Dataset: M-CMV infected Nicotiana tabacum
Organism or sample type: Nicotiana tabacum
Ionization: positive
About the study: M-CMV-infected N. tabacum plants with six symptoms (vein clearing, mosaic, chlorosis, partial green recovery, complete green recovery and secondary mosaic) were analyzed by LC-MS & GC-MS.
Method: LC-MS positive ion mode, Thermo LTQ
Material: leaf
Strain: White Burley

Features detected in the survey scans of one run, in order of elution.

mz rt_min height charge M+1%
402.2 2.37 1.4e4 - -
281.1 2.38 2.5e4 - -
160.1 2.38 2.1e4 - -
235.2 2.38 1.9e4 - -
519.0 2.38 1.4e4 - -
322.1 2.39 2.6e4 - -
461.4 2.39 1.5e4 - -
253.1 2.39 1.5e4 - -
138.1 2.40 4.4e4 - -
266.2 2.40 1.8e4 - -
445.9 2.40 1.4e4 - -
152.0 2.40 6.9e4 - -
282.2 2.40 1.5e4 - -
190.1 2.41 3.7e4 - -
502.1 2.42 6.5e4 - -
340.2 2.42 2.1e4 1 35
726.6 2.42 2.1e4 1 30
268.1 2.42 2.0e4 - -
353.2 2.42 1.9e4 - -
174.1 2.43 6.0e4 - -
260.1 2.43 3.7e4 - -
175.1 2.43 1.5e4 - -
373.2 2.43 1.3e4 - -
442.1 2.43 5.1e4 1 19
236.0 2.43 2.3e4 - -
518.8 2.44 1.3e4 1 50
335.2 2.44 1.3e4 1 37
374.1 2.45 5.2e4 1 26
151.1 2.46 5.5e4 - -
172.1 2.46 2.5e4 - -
379.2 2.46 1.6e4 - -
112.0 2.46 1.6e4 - -
265.2 2.46 1.5e4 - -
385.4 2.46 1.4e4 - -
441.2 2.46 1.4e4 - -
189.1 2.46 2.0e4 - -
548.5 2.46 1.3e4 - -
389.4 2.47 2.3e4 - -
362.1 2.47 1.3e4 - -
295.1 2.48 6.5e4 - -
